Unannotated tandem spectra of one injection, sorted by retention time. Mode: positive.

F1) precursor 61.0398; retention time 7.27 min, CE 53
61.0401 <100>

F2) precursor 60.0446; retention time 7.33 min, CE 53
60.0449 <100> 60.0812 <7>

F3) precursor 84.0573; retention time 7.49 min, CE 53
56.0500 <100> 74.0965 <12>

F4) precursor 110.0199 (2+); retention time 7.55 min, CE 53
87.0045 <100> 142.0549 <94> 61.0869 <83> 135.7138 <81> 180.9898 <78>
157.7230 <78> 79.0319 <73> 68.4112 <72> 62.3565 <72> 69.6621 <69>

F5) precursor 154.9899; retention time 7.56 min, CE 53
91.9499 <100> 72.9372 <58> 68.0024 <46>

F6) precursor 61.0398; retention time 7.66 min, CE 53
61.0401 <100>

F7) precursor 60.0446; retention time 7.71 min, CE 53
60.0449 <100> 60.0561 <14> 60.0812 <10>

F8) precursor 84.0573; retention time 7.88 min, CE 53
56.0499 <100> 74.0967 <36> 63.0857 <21>

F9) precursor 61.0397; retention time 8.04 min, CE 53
61.0401 <100>

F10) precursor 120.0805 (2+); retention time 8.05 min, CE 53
120.0812 <100> 103.0545 <78> 95.0495 <22> 91.0545 <18> 91.9524 <8>
53.0391 <7> 93.0703 <6> 105.0455 <4> 91.9471 <3> 233.8358 <3>
52.9088 <3> 82.6804 <3> 81.5267 <2> 56.5557 <2> 69.1247 <2>
52.0186 <2>

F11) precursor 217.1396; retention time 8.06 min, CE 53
111.0814 <100> 129.1051 <99> 217.1407 <41> 85.0746 <25> 85.0288 <23>
101.0698 <22> 98.0781 <11> 140.0795 <9> 170.1321 <9> 100.0938 <8>
128.1082 <7> 114.0730 <7> 57.0525 <5> 176.1138 <4> 57.0339 <3>
127.0897 <3> 158.0905 <3> 60.0576 <2>

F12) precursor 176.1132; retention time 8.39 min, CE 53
129.1051 <100> 111.0815 <70> 101.0696 <17> 98.0780 <11> 85.0747 <9>
57.0525 <6> 100.0937 <6> 140.0796 <2> 176.1142 <2> 114.0732 <2>

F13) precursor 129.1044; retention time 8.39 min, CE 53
129.1051 <100> 111.0814 <72> 101.0696 <35> 98.0780 <23> 111.0653 <15>
57.0525 <11> 100.0937 <9> 110.0734 <3> 83.0589 <3> 55.0368 <3>
127.0891 <2> 70.0555 <2>

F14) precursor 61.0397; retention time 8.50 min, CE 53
61.0401 <100> 61.0846 <4> 61.0781 <1>

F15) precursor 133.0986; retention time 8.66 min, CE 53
87.1000 <100> 86.0967 <24> 92.1106 <2>

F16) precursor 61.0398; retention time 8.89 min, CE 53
61.0401 <100> 61.0111 <1>

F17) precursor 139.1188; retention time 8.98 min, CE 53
92.1105 <100> 74.0869 <23> 66.0864 <4> 55.9577 <3>

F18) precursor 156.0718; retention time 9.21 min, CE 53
63.0178 <100> 60.0570 <93> 109.0637 <31> 138.0490 <23> 107.0658 <11>
77.0276 <8> 91.0400 <8> 156.0725 <5> 78.0674 <4>

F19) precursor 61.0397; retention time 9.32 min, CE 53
61.0401 <100> 61.0111 <16> 61.0846 <1>

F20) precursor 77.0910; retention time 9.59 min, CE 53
59.0682 <100> 77.0915 <57> 61.0648 <38> 60.0570 <8> 57.0525 <4>

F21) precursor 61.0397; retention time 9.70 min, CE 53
61.0401 <100> 61.0844 <1> 61.0111 <1>

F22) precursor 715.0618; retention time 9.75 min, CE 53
340.0493 <100> 614.6188 <62> 66.0960 <55> 73.9999 <50> 63.9663 <46>

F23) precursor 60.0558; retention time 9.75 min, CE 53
60.0561 <100> 60.0811 <1>

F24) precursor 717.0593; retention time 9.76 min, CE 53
91.9498 <100> 287.0466 <32> 50.0543 <29> 110.0293 <29> 133.8451 <28>

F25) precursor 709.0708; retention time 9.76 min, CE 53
303.2993 <100> 91.9509 <83> 640.5117 <81> 145.8230 <77> 419.8639 <74>
626.1684 <70>

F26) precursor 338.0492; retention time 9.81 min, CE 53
117.9323 <100> 183.9168 <92> 138.9967 <90> 71.0621 <82>

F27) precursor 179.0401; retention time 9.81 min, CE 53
125.0158 <100> 91.9496 <79> 136.0223 <38>

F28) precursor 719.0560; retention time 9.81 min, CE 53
91.9496 <100> 564.4314 <70> 204.1498 <54> 114.0602 <48>

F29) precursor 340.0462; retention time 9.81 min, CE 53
91.9506 <100> 71.0250 <91> 198.0894 <83> 50.9576 <66>

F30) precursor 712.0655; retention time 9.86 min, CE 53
91.9499 <100> 550.2736 <38> 439.8080 <33> 91.0996 <27>

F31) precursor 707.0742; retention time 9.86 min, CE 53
517.6926 <100> 377.5262 <93> 132.5732 <87> 63.7501 <77> 216.1987 <75>
72.0124 <70> 73.4188 <62> 50.2220 <55> 51.7086 <54>

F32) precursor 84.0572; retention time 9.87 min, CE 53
56.0499 <100> 57.0705 <46>

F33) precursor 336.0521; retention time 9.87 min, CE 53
62.3255 <100> 58.6005 <81> 50.6994 <79> 54.7076 <77>

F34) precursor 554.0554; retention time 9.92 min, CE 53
169.7803 <100> 255.5811 <98> 133.6718 <97> 207.9276 <93> 60.2614 <86>
71.4846 <82> 58.6022 <77> 52.6583 <74>

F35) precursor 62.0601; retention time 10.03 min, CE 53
62.0605 <100>

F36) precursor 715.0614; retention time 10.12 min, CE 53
212.8179 <100> 171.0846 <87> 70.0631 <76> 70.9924 <74>

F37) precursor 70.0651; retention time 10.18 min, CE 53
70.0654 <100> 68.0498 <2>

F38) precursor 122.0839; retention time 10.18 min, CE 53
75.0759 <100> 122.0848 <14>

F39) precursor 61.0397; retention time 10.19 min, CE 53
61.0401 <100> 61.0844 <1>

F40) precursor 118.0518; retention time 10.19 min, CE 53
58.0656 <100> 59.0734 <48>

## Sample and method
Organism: Rattus norvegicus
Mass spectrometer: Thermo Q Exactive Orbitrap
Study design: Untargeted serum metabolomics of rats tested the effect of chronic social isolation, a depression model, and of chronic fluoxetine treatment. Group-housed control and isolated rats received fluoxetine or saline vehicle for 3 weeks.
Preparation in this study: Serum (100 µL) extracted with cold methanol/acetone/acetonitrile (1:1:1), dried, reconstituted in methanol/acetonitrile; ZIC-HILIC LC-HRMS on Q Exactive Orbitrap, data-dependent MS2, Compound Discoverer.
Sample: time: 3 weeks treatment; material: serum; treatment: vehicle (saline); health: control (group housed)
Title: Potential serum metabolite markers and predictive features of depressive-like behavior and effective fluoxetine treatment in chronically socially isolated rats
